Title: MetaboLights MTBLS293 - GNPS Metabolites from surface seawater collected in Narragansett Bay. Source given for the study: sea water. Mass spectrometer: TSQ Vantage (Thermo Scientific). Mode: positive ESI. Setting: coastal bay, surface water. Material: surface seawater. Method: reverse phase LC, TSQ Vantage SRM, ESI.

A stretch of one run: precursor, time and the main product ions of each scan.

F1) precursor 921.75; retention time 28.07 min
<data>
  <ion mz="567.4007" I="61"/>
  <ion mz="591.6184" I="72"/>
  <ion mz="605.1360" I="66"/>
  <ion mz="619.5156" I="201"/>
  <ion mz="632.0613" I="84"/>
  <ion mz="639.5413" I="149"/>
  <ion mz="667.1797" I="58"/>
  <ion mz="673.6798" I="52"/>
  <ion mz="716.7142" I="68"/>
  <ion mz="741.3890" I="51"/>
  <ion mz="749.0875" I="100"/>
  <ion mz="784.5984" I="64"/>
  <ion mz="801.3307" I="292"/>
  <ion mz="801.8766" I="222"/>
  <ion mz="847.6519" I="97"/>
  <ion mz="861.4078" I="999"/>
  <ion mz="903.2722" I="133"/>
  <ion mz="903.8206" I="72"/>
</data>

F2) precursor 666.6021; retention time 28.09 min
<data>
  <ion mz="309.3475" I="146"/>
  <ion mz="322.3574" I="128"/>
  <ion mz="402.3822" I="179"/>
  <ion mz="453.4277" I="182"/>
  <ion mz="458.2908" I="109"/>
  <ion mz="516.5321" I="220"/>
  <ion mz="530.5252" I="490"/>
  <ion mz="545.3380" I="166"/>
  <ion mz="546.2419" I="172"/>
  <ion mz="560.8755" I="129"/>
  <ion mz="589.4699" I="121"/>
  <ion mz="606.4302" I="742"/>
  <ion mz="607.3721" I="999"/>
  <ion mz="611.5228" I="115"/>
  <ion mz="634.7833" I="127"/>
  <ion mz="647.7800" I="134"/>
  <ion mz="648.6707" I="274"/>
  <ion mz="649.4805" I="208"/>
</data>

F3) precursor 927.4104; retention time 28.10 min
<data>
  <ion mz="375.3940" I="69"/>
  <ion mz="398.2056" I="101"/>
  <ion mz="475.2372" I="999"/>
  <ion mz="479.2993" I="38"/>
  <ion mz="630.5579" I="60"/>
  <ion mz="641.1676" I="40"/>
  <ion mz="642.4483" I="151"/>
  <ion mz="643.4689" I="74"/>
  <ion mz="644.3790" I="50"/>
  <ion mz="660.7263" I="58"/>
  <ion mz="670.4459" I="122"/>
  <ion mz="771.7393" I="74"/>
  <ion mz="806.6913" I="40"/>
  <ion mz="810.6147" I="40"/>
  <ion mz="866.6382" I="55"/>
  <ion mz="882.2591" I="57"/>
  <ion mz="894.8544" I="38"/>
  <ion mz="908.3088" I="43"/>
</data>

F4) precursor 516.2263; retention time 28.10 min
<data>
  <ion mz="192.0873" I="84"/>
  <ion mz="253.1356" I="91"/>
  <ion mz="295.2176" I="141"/>
  <ion mz="313.1978" I="88"/>
  <ion mz="349.3183" I="151"/>
  <ion mz="379.8076" I="80"/>
  <ion mz="401.0919" I="165"/>
  <ion mz="411.0002" I="196"/>
  <ion mz="419.3387" I="85"/>
  <ion mz="427.4910" I="81"/>
  <ion mz="434.4806" I="102"/>
  <ion mz="447.8590" I="510"/>
  <ion mz="463.3262" I="223"/>
  <ion mz="488.3114" I="162"/>
  <ion mz="497.3682" I="999"/>
  <ion mz="498.4062" I="822"/>
  <ion mz="499.2264" I="94"/>
  <ion mz="507.5438" I="102"/>
</data>

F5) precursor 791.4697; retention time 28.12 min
<data>
  <ion mz="489.1785" I="999"/>
  <ion mz="489.6939" I="34"/>
  <ion mz="543.2574" I="433"/>
  <ion mz="613.3660" I="36"/>
  <ion mz="731.4548" I="59"/>
</data>

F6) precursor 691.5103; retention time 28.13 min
<data>
  <ion mz="279.0779" I="141"/>
  <ion mz="319.2147" I="916"/>
  <ion mz="339.3607" I="676"/>
  <ion mz="375.2834" I="922"/>
  <ion mz="393.2808" I="163"/>
  <ion mz="395.2295" I="919"/>
  <ion mz="422.7484" I="200"/>
  <ion mz="503.7038" I="205"/>
  <ion mz="521.2453" I="135"/>
  <ion mz="535.0970" I="355"/>
  <ion mz="548.3773" I="320"/>
  <ion mz="549.2629" I="263"/>
  <ion mz="562.2007" I="355"/>
  <ion mz="622.7978" I="156"/>
  <ion mz="631.4265" I="463"/>
  <ion mz="645.3986" I="161"/>
  <ion mz="673.4459" I="305"/>
  <ion mz="691.5146" I="999"/>
</data>

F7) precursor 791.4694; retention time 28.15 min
<data>
  <ion mz="489.2082" I="999"/>
  <ion mz="490.2630" I="797"/>
  <ion mz="543.3055" I="380"/>
  <ion mz="544.4248" I="306"/>
  <ion mz="672.4031" I="37"/>
  <ion mz="731.4534" I="40"/>
  <ion mz="732.5345" I="54"/>
</data>

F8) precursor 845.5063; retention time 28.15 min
<data>
  <ion mz="393.3848" I="999"/>
  <ion mz="475.1348" I="274"/>
  <ion mz="505.4221" I="120"/>
  <ion mz="506.6658" I="106"/>
  <ion mz="533.2270" I="123"/>
  <ion mz="557.0052" I="162"/>
  <ion mz="585.8909" I="116"/>
  <ion mz="611.3553" I="137"/>
  <ion mz="685.4708" I="168"/>
  <ion mz="708.1567" I="132"/>
  <ion mz="708.6902" I="439"/>
  <ion mz="760.8370" I="186"/>
  <ion mz="763.4164" I="162"/>
  <ion mz="768.4468" I="262"/>
  <ion mz="776.6899" I="103"/>
  <ion mz="785.6078" I="138"/>
  <ion mz="801.6661" I="143"/>
  <ion mz="827.5530" I="313"/>
</data>

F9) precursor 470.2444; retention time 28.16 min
<data>
  <ion mz="217.9411" I="55"/>
  <ion mz="402.8830" I="42"/>
  <ion mz="429.2324" I="39"/>
  <ion mz="430.0140" I="81"/>
  <ion mz="452.3062" I="74"/>
  <ion mz="453.2346" I="452"/>
  <ion mz="454.1374" I="999"/>
</data>

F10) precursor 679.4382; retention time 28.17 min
<data>
  <ion mz="248.9059" I="30"/>
  <ion mz="398.6953" I="31"/>
  <ion mz="422.1993" I="32"/>
  <ion mz="423.1278" I="697"/>
  <ion mz="442.1696" I="60"/>
  <ion mz="491.3091" I="705"/>
  <ion mz="504.2180" I="32"/>
  <ion mz="505.3089" I="999"/>
  <ion mz="618.4095" I="37"/>
  <ion mz="619.3732" I="136"/>
  <ion mz="621.6775" I="32"/>
  <ion mz="660.4686" I="94"/>
  <ion mz="661.3256" I="108"/>
  <ion mz="662.1789" I="35"/>
</data>

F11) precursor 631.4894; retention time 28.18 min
<data>
  <ion mz="279.1113" I="34"/>
  <ion mz="319.2127" I="999"/>
  <ion mz="342.9845" I="61"/>
  <ion mz="375.2219" I="581"/>
  <ion mz="376.2874" I="88"/>
  <ion mz="437.3519" I="50"/>
  <ion mz="453.3710" I="35"/>
  <ion mz="494.8339" I="91"/>
  <ion mz="504.6647" I="38"/>
  <ion mz="523.5191" I="57"/>
  <ion mz="549.2603" I="84"/>
  <ion mz="562.5988" I="32"/>
  <ion mz="563.4645" I="43"/>
  <ion mz="571.2426" I="44"/>
  <ion mz="571.8098" I="39"/>
  <ion mz="611.5698" I="33"/>
  <ion mz="612.5702" I="40"/>
  <ion mz="613.1577" I="91"/>
</data>

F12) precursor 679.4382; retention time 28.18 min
<data>
  <ion mz="196.9952" I="46"/>
  <ion mz="211.2638" I="59"/>
  <ion mz="227.2279" I="38"/>
  <ion mz="235.0341" I="53"/>
  <ion mz="249.1056" I="62"/>
  <ion mz="367.3156" I="33"/>
  <ion mz="423.1440" I="818"/>
  <ion mz="424.2744" I="294"/>
  <ion mz="491.2892" I="655"/>
  <ion mz="492.3661" I="225"/>
  <ion mz="505.3221" I="999"/>
  <ion mz="506.3135" I="290"/>
  <ion mz="613.0047" I="40"/>
  <ion mz="619.2476" I="70"/>
  <ion mz="620.4912" I="55"/>
  <ion mz="661.5971" I="49"/>
  <ion mz="662.5707" I="47"/>
  <ion mz="663.1806" I="39"/>
</data>

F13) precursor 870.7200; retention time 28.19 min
<data>
  <ion mz="319.2266" I="199"/>
  <ion mz="587.3311" I="77"/>
  <ion mz="613.4666" I="999"/>
  <ion mz="782.1352" I="33"/>
  <ion mz="810.6104" I="33"/>
  <ion mz="852.4035" I="51"/>
</data>

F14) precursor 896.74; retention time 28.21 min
<data>
  <ion mz="319.2388" I="344"/>
  <ion mz="613.4160" I="473"/>
  <ion mz="639.4443" I="999"/>
</data>

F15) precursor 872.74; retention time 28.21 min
<data>
  <ion mz="319.1667" I="43"/>
  <ion mz="321.1632" I="228"/>
  <ion mz="573.6152" I="30"/>
  <ion mz="588.3163" I="30"/>
  <ion mz="614.4459" I="66"/>
  <ion mz="615.4324" I="999"/>
  <ion mz="616.8306" I="43"/>
</data>

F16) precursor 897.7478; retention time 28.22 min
<data>
  <ion mz="319.2508" I="204"/>
  <ion mz="320.3395" I="111"/>
  <ion mz="321.1128" I="178"/>
  <ion mz="322.0349" I="88"/>
  <ion mz="336.1412" I="49"/>
  <ion mz="577.4984" I="44"/>
  <ion mz="600.3759" I="36"/>
  <ion mz="613.4430" I="86"/>
  <ion mz="614.5349" I="244"/>
  <ion mz="615.4389" I="267"/>
  <ion mz="616.5981" I="337"/>
  <ion mz="629.8035" I="41"/>
  <ion mz="641.5403" I="366"/>
  <ion mz="642.4297" I="999"/>
  <ion mz="643.4612" I="69"/>
  <ion mz="852.9708" I="51"/>
  <ion mz="863.6484" I="52"/>
  <ion mz="866.9034" I="43"/>
</data>

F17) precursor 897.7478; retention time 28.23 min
<data>
  <ion mz="319.1376" I="168"/>
  <ion mz="321.2963" I="316"/>
  <ion mz="599.5233" I="67"/>
  <ion mz="613.5401" I="183"/>
  <ion mz="614.4702" I="106"/>
  <ion mz="615.4171" I="324"/>
  <ion mz="616.6119" I="92"/>
  <ion mz="640.3665" I="77"/>
  <ion mz="641.5216" I="999"/>
  <ion mz="642.4716" I="109"/>
</data>

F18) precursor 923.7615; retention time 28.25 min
<data>
  <ion mz="319.1227" I="237"/>
  <ion mz="321.3722" I="76"/>
  <ion mz="389.0369" I="56"/>
  <ion mz="471.5520" I="34"/>
  <ion mz="529.2657" I="123"/>
  <ion mz="603.4405" I="33"/>
  <ion mz="625.5891" I="125"/>
  <ion mz="627.5588" I="68"/>
  <ion mz="639.4702" I="413"/>
  <ion mz="640.5515" I="188"/>
  <ion mz="641.4162" I="999"/>
  <ion mz="642.6866" I="54"/>
  <ion mz="667.4606" I="149"/>
  <ion mz="765.1696" I="63"/>
  <ion mz="804.4500" I="76"/>
  <ion mz="855.4578" I="49"/>
  <ion mz="864.5490" I="104"/>
  <ion mz="906.6611" I="49"/>
</data>

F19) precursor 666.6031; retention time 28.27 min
<data>
  <ion mz="297.8754" I="187"/>
  <ion mz="453.2122" I="169"/>
  <ion mz="469.3746" I="133"/>
  <ion mz="530.6144" I="365"/>
  <ion mz="540.9672" I="127"/>
  <ion mz="547.2645" I="301"/>
  <ion mz="586.5495" I="137"/>
  <ion mz="598.8514" I="443"/>
  <ion mz="599.7559" I="129"/>
  <ion mz="607.4105" I="999"/>
  <ion mz="608.3332" I="238"/>
  <ion mz="611.2751" I="271"/>
  <ion mz="621.0033" I="139"/>
  <ion mz="623.4760" I="203"/>
  <ion mz="631.3179" I="159"/>
  <ion mz="639.3113" I="125"/>
  <ion mz="649.3724" I="330"/>
  <ion mz="650.1280" I="322"/>
</data>

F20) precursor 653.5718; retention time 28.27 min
<data>
  <ion mz="232.9420" I="184"/>
  <ion mz="369.2003" I="251"/>
  <ion mz="373.3140" I="246"/>
  <ion mz="375.1684" I="302"/>
  <ion mz="437.3271" I="402"/>
  <ion mz="465.5622" I="220"/>
  <ion mz="473.3141" I="191"/>
  <ion mz="491.4892" I="218"/>
  <ion mz="516.7817" I="262"/>
  <ion mz="529.3745" I="188"/>
  <ion mz="570.6210" I="262"/>
  <ion mz="593.3391" I="738"/>
  <ion mz="595.3972" I="353"/>
  <ion mz="597.5754" I="187"/>
  <ion mz="607.1897" I="338"/>
  <ion mz="617.8315" I="400"/>
  <ion mz="635.3895" I="999"/>
  <ion mz="636.2078" I="283"/>
</data>

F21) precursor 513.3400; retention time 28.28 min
<data>
  <ion mz="269.2303" I="296"/>
  <ion mz="335.0976" I="831"/>
  <ion mz="346.4203" I="272"/>
  <ion mz="355.3475" I="401"/>
  <ion mz="395.1557" I="429"/>
  <ion mz="400.3774" I="257"/>
  <ion mz="416.2933" I="265"/>
  <ion mz="417.2360" I="510"/>
  <ion mz="421.0096" I="352"/>
  <ion mz="429.2434" I="259"/>
  <ion mz="431.1873" I="654"/>
  <ion mz="453.1670" I="312"/>
  <ion mz="457.3250" I="272"/>
  <ion mz="461.4552" I="275"/>
  <ion mz="494.4648" I="852"/>
  <ion mz="495.1465" I="999"/>
  <ion mz="496.1638" I="731"/>
  <ion mz="498.7863" I="322"/>
</data>

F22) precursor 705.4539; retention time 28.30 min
<data>
  <ion mz="407.4541" I="121"/>
  <ion mz="423.1861" I="622"/>
  <ion mz="505.3757" I="67"/>
  <ion mz="517.4313" I="500"/>
  <ion mz="518.2509" I="61"/>
  <ion mz="531.2666" I="999"/>
  <ion mz="547.3866" I="190"/>
  <ion mz="569.2811" I="68"/>
  <ion mz="571.2224" I="63"/>
  <ion mz="573.4981" I="92"/>
  <ion mz="617.7450" I="66"/>
  <ion mz="623.5627" I="68"/>
  <ion mz="633.2997" I="81"/>
  <ion mz="645.6922" I="171"/>
  <ion mz="647.2150" I="161"/>
  <ion mz="659.3546" I="90"/>
  <ion mz="661.7327" I="91"/>
  <ion mz="687.3431" I="96"/>
</data>

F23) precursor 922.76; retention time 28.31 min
<data>
  <ion mz="319.2986" I="228"/>
  <ion mz="613.6417" I="40"/>
  <ion mz="625.7426" I="53"/>
  <ion mz="638.6800" I="58"/>
  <ion mz="639.5287" I="999"/>
  <ion mz="640.3741" I="85"/>
  <ion mz="718.5368" I="66"/>
  <ion mz="786.6284" I="72"/>
  <ion mz="834.4332" I="39"/>
  <ion mz="862.4880" I="202"/>
  <ion mz="875.8463" I="31"/>
</data>

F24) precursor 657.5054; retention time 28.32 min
<data>
  <ion mz="319.2422" I="999"/>
  <ion mz="375.3994" I="237"/>
  <ion mz="409.2824" I="42"/>
  <ion mz="445.2519" I="65"/>
  <ion mz="499.3402" I="44"/>
  <ion mz="525.2172" I="35"/>
  <ion mz="555.1472" I="35"/>
  <ion mz="599.2350" I="30"/>
  <ion mz="611.1339" I="64"/>
  <ion mz="614.3872" I="47"/>
  <ion mz="621.2505" I="32"/>
  <ion mz="629.3857" I="30"/>
  <ion mz="639.4473" I="110"/>
</data>

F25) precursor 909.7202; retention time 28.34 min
<data>
  <ion mz="332.3273" I="150"/>
  <ion mz="431.9031" I="265"/>
  <ion mz="550.6758" I="103"/>
  <ion mz="603.9013" I="93"/>
  <ion mz="612.2084" I="109"/>
  <ion mz="613.6260" I="999"/>
  <ion mz="652.3964" I="89"/>
  <ion mz="653.4493" I="614"/>
  <ion mz="655.6791" I="170"/>
  <ion mz="671.5824" I="123"/>
  <ion mz="729.1351" I="87"/>
  <ion mz="731.3904" I="101"/>
  <ion mz="773.0264" I="121"/>
  <ion mz="789.3434" I="154"/>
  <ion mz="841.1156" I="100"/>
  <ion mz="849.0912" I="518"/>
  <ion mz="849.6824" I="468"/>
  <ion mz="891.6987" I="184"/>
</data>

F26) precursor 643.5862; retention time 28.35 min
<data>
  <ion mz="275.0785" I="240"/>
  <ion mz="347.2903" I="224"/>
  <ion mz="375.3362" I="288"/>
  <ion mz="424.3273" I="280"/>
  <ion mz="435.0518" I="220"/>
  <ion mz="446.9850" I="263"/>
  <ion mz="485.1069" I="647"/>
  <ion mz="486.2324" I="253"/>
  <ion mz="506.7070" I="353"/>
  <ion mz="520.4879" I="814"/>
  <ion mz="524.1017" I="257"/>
  <ion mz="554.2938" I="263"/>
  <ion mz="561.1681" I="245"/>
  <ion mz="574.8861" I="996"/>
  <ion mz="583.3022" I="627"/>
  <ion mz="587.3774" I="294"/>
  <ion mz="625.0753" I="999"/>
  <ion mz="626.5555" I="837"/>
</data>

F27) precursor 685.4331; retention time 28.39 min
<data>
  <ion mz="275.3091" I="195"/>
  <ion mz="319.0809" I="300"/>
  <ion mz="333.2125" I="275"/>
  <ion mz="365.4025" I="156"/>
  <ion mz="375.1971" I="380"/>
  <ion mz="389.3388" I="250"/>
  <ion mz="421.2183" I="178"/>
  <ion mz="499.5597" I="188"/>
  <ion mz="549.1085" I="167"/>
  <ion mz="549.6334" I="179"/>
  <ion mz="551.0566" I="301"/>
  <ion mz="573.2225" I="150"/>
  <ion mz="584.3793" I="247"/>
  <ion mz="602.3794" I="589"/>
  <ion mz="604.0042" I="170"/>
  <ion mz="616.9925" I="323"/>
  <ion mz="625.2128" I="169"/>
  <ion mz="667.3150" I="999"/>
</data>

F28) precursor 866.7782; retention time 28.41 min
<data>
  <ion mz="467.2865" I="100"/>
  <ion mz="500.9093" I="147"/>
  <ion mz="575.7200" I="129"/>
  <ion mz="593.5787" I="162"/>
  <ion mz="652.3787" I="82"/>
  <ion mz="662.1069" I="188"/>
  <ion mz="692.1215" I="112"/>
  <ion mz="692.7256" I="109"/>
  <ion mz="695.1601" I="77"/>
  <ion mz="713.5104" I="100"/>
  <ion mz="738.6098" I="97"/>
  <ion mz="746.5472" I="171"/>
  <ion mz="806.0350" I="343"/>
  <ion mz="806.5515" I="999"/>
  <ion mz="807.1171" I="65"/>
  <ion mz="819.8777" I="87"/>
  <ion mz="848.2977" I="90"/>
  <ion mz="848.8221" I="196"/>
</data>

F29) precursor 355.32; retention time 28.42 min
<data>
  <ion mz="295.2732" I="89"/>
  <ion mz="296.1772" I="94"/>
  <ion mz="313.2414" I="999"/>
  <ion mz="314.1863" I="982"/>
  <ion mz="331.1449" I="423"/>
  <ion mz="332.0784" I="289"/>
  <ion mz="337.1117" I="47"/>
</data>

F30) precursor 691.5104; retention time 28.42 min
<data>
  <ion mz="319.2191" I="693"/>
  <ion mz="320.0205" I="158"/>
  <ion mz="339.3703" I="335"/>
  <ion mz="340.3398" I="191"/>
  <ion mz="375.3257" I="625"/>
  <ion mz="395.2114" I="999"/>
  <ion mz="396.4252" I="207"/>
  <ion mz="420.9315" I="167"/>
  <ion mz="435.1314" I="189"/>
  <ion mz="522.2417" I="102"/>
  <ion mz="549.2007" I="90"/>
  <ion mz="556.8461" I="205"/>
  <ion mz="604.3269" I="112"/>
  <ion mz="624.6496" I="170"/>
  <ion mz="631.3761" I="262"/>
  <ion mz="662.2429" I="99"/>
  <ion mz="673.1978" I="153"/>
  <ion mz="674.6242" I="209"/>
</data>
